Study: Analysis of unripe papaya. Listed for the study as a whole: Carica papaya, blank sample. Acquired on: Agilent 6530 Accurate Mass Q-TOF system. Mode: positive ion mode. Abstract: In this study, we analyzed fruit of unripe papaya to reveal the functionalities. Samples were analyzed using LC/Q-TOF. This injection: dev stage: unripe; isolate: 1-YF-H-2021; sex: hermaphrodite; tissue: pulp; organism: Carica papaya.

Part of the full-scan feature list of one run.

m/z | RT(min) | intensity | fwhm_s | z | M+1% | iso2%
152.036 | 19.11 | 1.4e3 | 6 | - | - | -
388.159 | 19.14 | 1.7e3 | 3 | - | - | -
383.265 | 19.15 | 1.8e3 | 16 | - | - | -
182.191 | 19.15 | 1.7e3 | 6 | - | - | -
223.990 | 19.17 | 1.6e3 | 2 | - | - | -
217.106 | 19.19 | 1.4e3 | 4 | - | - | -
122.964 | 19.21 | 1.9e3 | 68 | - | - | -
168.050 | 19.23 | 2.7e3 | 33 | - | - | -
223.989 | 19.23 | 1.9e3 | 8 | - | - | -
121.051 | 19.26 | 2.1e3 | 1 | - | - | -
122.966 | 19.26 | 1.3e3 | 2 | - | - | -
198.942 | 19.30 | 1.3e3 | 5 | - | - | -
223.987 | 19.31 | 1.6e3 | 6 | - | - | -
182.968 | 19.31 | 1.3e3 | 3 | - | - | -
158.966 | 19.35 | 2.4e3 | 23 | - | - | -
223.990 | 19.35 | 1.7e3 | 2 | - | - | -
158.003 | 19.37 | 1.4e3 | 7 | - | - | -
217.107 | 19.41 | 1.3e3 | 9 | - | - | -
198.939 | 19.41 | 1.3e3 | 8 | - | - | -
223.990 | 19.43 | 1.9e3 | 13 | - | - | -
112.007 | 19.44 | 2.2e3 | 19 | - | - | -
168.051 | 19.46 | 2.4e3 | 11 | - | - | -
182.973 | 19.47 | 1.3e3 | 3 | - | - | -
185.115 | 19.51 | 2.5e3 | 6 | - | - | -
185.117 | 19.53 | 2.0e3 | 2 | - | - | -
125.986 | 19.53 | 3.7e3 | 55 | - | - | -
158.969 | 19.55 | 1.8e3 | 2 | - | - | -
143.001 | 19.56 | 2.2e3 | 72 | - | - | -
182.974 | 19.56 | 1.3e3 | 4 | - | - | -
149.953 | 19.57 | 1.6e3 | 25 | - | - | -
108.074 | 19.58 | 1.3e3 | 13 | - | - | -
185.114 | 19.66 | 3.0e3 | 12 | - | - | -
197.117 | 19.66 | 2.4e3 | 3 | - | - | -
255.937 | 19.69 | 1.3e3 | 8 | - | - | -
410.203 | 19.69 | 1.7e3 | 4 | - | - | -
122.964 | 19.72 | 1.8e3 | 32 | - | - | -
158.965 | 19.79 | 2.2e3 | 16 | - | - | -
158.967 | 19.80 | 1.8e3 | 1 | - | - | -
163.234 | 19.80 | 1.5e3 | 1 | - | - | -
158.000 | 19.83 | 1.5e3 | 11 | - | - | -
158.964 | 19.86 | 2.3e3 | 13 | - | - | -
158.969 | 19.87 | 1.9e3 | 2 | - | - | -
129.056 | 19.90 | 1.4e3 | 3 | - | - | -
410.199 | 19.91 | 2.1e3 | 4 | - | - | -
129.051 | 19.94 | 1.5e3 | 9 | - | - | -
111.010 | 19.96 | 2.3e3 | 22 | - | - | -
182.972 | 19.98 | 1.3e3 | 2 | - | - | -
125.985 | 20.00 | 4.0e3 | 55 | - | - | -
149.952 | 20.01 | 1.6e3 | 49 | - | - | -
129.053 | 20.01 | 1.4e3 | 2 | - | - | -
223.987 | 20.03 | 1.9e3 | 24 | - | - | -
128.024 | 20.04 | 1.3e3 | 14 | - | - | -
158.965 | 20.05 | 2.1e3 | 10 | - | - | -
97.968 | 20.06 | 1.6e3 | 45 | - | - | -
309.225 | 20.09 | 2.6e3 | 13 | - | - | -
223.990 | 20.10 | 1.9e3 | 4 | - | - | -
182.969 | 20.11 | 1.4e3 | 14 | - | - | -
224.184 | 20.14 | 2.1e3 | 8 | - | - | -
223.988 | 20.16 | 1.9e3 | 3 | - | - | -
359.044 | 20.19 | 1.6e3 | 6 | 1 | 28 | 71
158.002 | 20.19 | 1.3e3 | 12 | - | - | -
158.965 | 20.22 | 2.2e3 | 7 | - | - | -
128.025 | 20.25 | 1.3e3 | 6 | - | - | -
129.053 | 20.31 | 2.2e3 | 22 | - | - | -
158.962 | 20.31 | 1.6e3 | 2 | - | - | -
198.939 | 20.32 | 1.3e3 | 5 | - | - | -
111.010 | 20.35 | 2.0e3 | 39 | - | - | -
158.965 | 20.35 | 1.9e3 | 21 | - | - | -
112.006 | 20.36 | 2.0e3 | 63 | - | - | -
182.968 | 20.43 | 1.3e3 | 6 | - | - | -
152.036 | 20.45 | 1.4e3 | 14 | - | - | -
143.003 | 20.45 | 1.5e3 | 2 | - | - | -
168.049 | 20.45 | 3.1e3 | 61 | - | - | -
183.078 | 20.47 | 3.0e3 | 6 | - | - | -
182.974 | 20.48 | 1.3e3 | 4 | - | - | -
184.114 | 20.55 | 1.3e3 | 6 | - | - | -
143.000 | 20.59 | 2.0e3 | 11 | - | - | -
149.952 | 20.62 | 1.3e3 | 7 | - | - | -
143.001 | 20.67 | 1.8e3 | 2 | - | - | -
158.965 | 20.67 | 2.0e3 | 2 | - | - | -
97.969 | 20.67 | 1.4e3 | 2 | - | - | -
152.035 | 20.67 | 1.3e3 | 2 | - | - | -
168.050 | 20.68 | 2.3e3 | 2 | - | - | -
223.988 | 20.68 | 1.8e3 | 2 | - | - | -
111.996 | 20.71 | 1.5e3 | 3 | - | - | -
122.955 | 20.71 | 1.3e3 | 2 | - | - | -
111.001 | 20.73 | 2.0e3 | 3 | - | - | -
149.948 | 20.74 | 1.4e3 | 1 | - | - | -
112.006 | 20.75 | 2.0e3 | 13 | - | - | -
125.983 | 20.76 | 3.1e3 | 1 | - | - | -
182.969 | 20.79 | 1.3e3 | 5 | - | - | -
107.070 | 20.83 | 2.0e3 | 23 | - | - | -
152.035 | 20.85 | 1.4e3 | 4 | - | - | -
158.966 | 20.89 | 1.7e3 | 12 | - | - | -
342.262 | 20.91 | 2.8e3 | 5 | 1 | 26 | -
223.988 | 20.92 | 2.3e3 | 19 | - | - | -
182.969 | 20.92 | 1.6e3 | 3 | - | - | -
223.986 | 20.94 | 1.7e3 | 2 | - | - | -
84.960 | 20.96 | 3.3e3 | 287 | - | - | -
184.114 | 20.96 | 1.2e3 | 20 | - | - | -
161.095 | 20.97 | 2.3e3 | 5 | - | - | -
182.972 | 20.99 | 1.3e3 | 1 | - | - | -
143.000 | 21.00 | 2.4e3 | 67 | - | - | -
198.938 | 21.03 | 1.3e3 | 10 | - | - | -
158.965 | 21.04 | 1.7e3 | 2 | - | - | -
149.952 | 21.04 | 1.5e3 | 18 | - | - | -
111.010 | 21.05 | 2.0e3 | 18 | - | - | -
182.970 | 21.05 | 1.4e3 | 5 | - | - | -
112.006 | 21.09 | 1.8e3 | 18 | - | - | -
187.223 | 21.09 | 1.8e3 | 7 | - | - | -
149.952 | 21.10 | 1.4e3 | 13 | - | - | -
158.967 | 21.13 | 1.5e3 | 6 | - | - | -
158.964 | 21.21 | 1.9e3 | 8 | - | - | -
171.147 | 21.26 | 2.7e3 | 5 | - | - | -
107.070 | 21.31 | 1.8e3 | 36 | - | - | -
198.939 | 21.31 | 1.4e3 | 7 | - | - | -
182.969 | 21.37 | 1.5e3 | 4 | - | - | -
158.966 | 21.39 | 1.7e3 | 19 | - | - | -
255.937 | 21.40 | 1.3e3 | 9 | - | - | -
182.968 | 21.43 | 1.3e3 | 2 | - | - | -
128.024 | 21.47 | 1.5e3 | 6 | - | - | -
171.147 | 21.48 | 2.1e3 | 11 | - | - | -
373.059 | 21.50 | 1.8e3 | 5 | - | - | -
125.986 | 21.52 | 3.7e3 | 326 | - | - | -
182.972 | 21.54 | 1.4e3 | 7 | - | - | -
223.987 | 21.59 | 2.1e3 | 34 | - | - | -
158.964 | 21.59 | 1.7e3 | 6 | - | - | -
163.074 | 21.62 | 1.9e3 | 9 | - | - | -
198.938 | 21.65 | 1.3e3 | 34 | - | - | -
230.172 | 21.67 | 1.7e3 | 3 | - | - | -
212.162 | 21.71 | 1.3e3 | 5 | - | - | -
112.006 | 21.76 | 1.8e3 | 38 | - | - | -
200.163 | 21.77 | 1.4e3 | 8 | - | - | -
158.966 | 21.79 | 1.5e3 | 17 | - | - | -
142.999 | 21.80 | 2.2e3 | 3 | - | - | -
182.972 | 21.84 | 1.4e3 | 4 | - | - | -
149.951 | 21.86 | 1.3e3 | 15 | - | - | -
168.049 | 21.88 | 2.9e3 | 127 | - | - | -
111.010 | 21.90 | 2.0e3 | 97 | - | - | -
152.036 | 21.92 | 1.3e3 | 9 | - | - | -
239.128 | 21.92 | 1.3e3 | 4 | - | - | -
128.024 | 21.94 | 1.3e3 | 9 | - | - | -
216.194 | 21.96 | 1.8e3 | 4 | - | - | -
189.202 | 22.03 | 1.4e3 | 5 | - | - | -
182.969 | 22.03 | 1.3e3 | 9 | - | - | -
115.076 | 22.05 | 1.4e3 | 7 | - | - | -
239.130 | 22.05 | 1.3e3 | 6 | - | - | -
255.938 | 22.06 | 1.4e3 | 6 | - | - | -
97.968 | 22.09 | 1.5e3 | 15 | - | - | -
182.967 | 22.11 | 1.6e3 | 5 | - | - | -
111.043 | 22.12 | 2.6e3 | 14 | - | - | -
158.967 | 22.18 | 1.5e3 | 6 | - | - | -
198.939 | 22.18 | 1.4e3 | 16 | - | - | -
182.969 | 22.19 | 1.3e3 | 3 | - | - | -
163.074 | 22.26 | 1.4e3 | 22 | - | - | -
158.965 | 22.27 | 1.3e3 | 2 | - | - | -
239.127 | 22.28 | 1.3e3 | 4 | - | - | -
152.036 | 22.29 | 1.3e3 | 9 | - | - | -
182.974 | 22.30 | 1.3e3 | 3 | - | - | -
158.968 | 22.32 | 1.8e3 | 10 | - | - | -
151.107 | 22.36 | 1.3e3 | 7 | - | - | -
223.987 | 22.41 | 2.4e3 | 86 | 1 | 22 | -
182.973 | 22.43 | 1.3e3 | 2 | - | - | -
239.127 | 22.44 | 1.5e3 | 4 | - | - | -
246.240 | 22.47 | 1.5e3 | 4 | - | - | -
158.967 | 22.48 | 1.7e3 | 8 | - | - | -
128.023 | 22.48 | 1.3e3 | 19 | - | - | -
182.968 | 22.54 | 1.3e3 | 6 | - | - | -
143.000 | 22.55 | 2.4e3 | 79 | - | - | -
158.966 | 22.64 | 1.4e3 | 8 | - | - | -
239.127 | 22.65 | 1.6e3 | 11 | - | - | -
182.967 | 22.67 | 1.3e3 | 2 | - | - | -
128.023 | 22.73 | 1.3e3 | 34 | - | - | -
182.968 | 22.74 | 1.5e3 | 2 | - | - | -
239.130 | 22.78 | 1.9e3 | 2 | - | - | -
158.964 | 22.84 | 1.4e3 | 3 | - | - | -
158.967 | 22.86 | 1.5e3 | 15 | - | - | -
152.037 | 22.91 | 1.3e3 | 3 | - | - | -
198.939 | 22.99 | 1.4e3 | 51 | - | - | -
182.969 | 22.99 | 1.4e3 | 4 | - | - | -
152.035 | 23.01 | 1.3e3 | 10 | - | - | -
158.964 | 23.03 | 1.3e3 | 7 | - | - | -
239.128 | 23.04 | 2.1e3 | 18 | - | - | -
168.049 | 23.07 | 2.7e3 | 17 | - | - | -
239.125 | 23.08 | 2.0e3 | 4 | - | - | -
182.970 | 23.08 | 1.3e3 | 6 | - | - | -
171.147 | 23.10 | 1.4e3 | 10 | - | - | -
223.990 | 23.14 | 1.6e3 | 3 | - | - | -
239.128 | 23.17 | 2.1e3 | 9 | - | - | -
168.049 | 23.18 | 2.9e3 | 51 | - | - | -
223.987 | 23.18 | 1.8e3 | 12 | - | - | -
191.162 | 23.18 | 1.4e3 | 5 | - | - | -
149.951 | 23.20 | 1.4e3 | 36 | - | - | -
182.966 | 23.23 | 1.7e3 | 3 | - | - | -
107.070 | 23.23 | 1.3e3 | 15 | - | - | -
214.177 | 23.28 | 1.4e3 | 5 | - | - | -
255.937 | 23.29 | 1.5e3 | 12 | - | - | -
158.965 | 23.29 | 1.3e3 | 1 | - | - | -
158.966 | 23.33 | 1.4e3 | 7 | - | - | -
261.109 | 23.33 | 1.3e3 | 7 | - | - | -
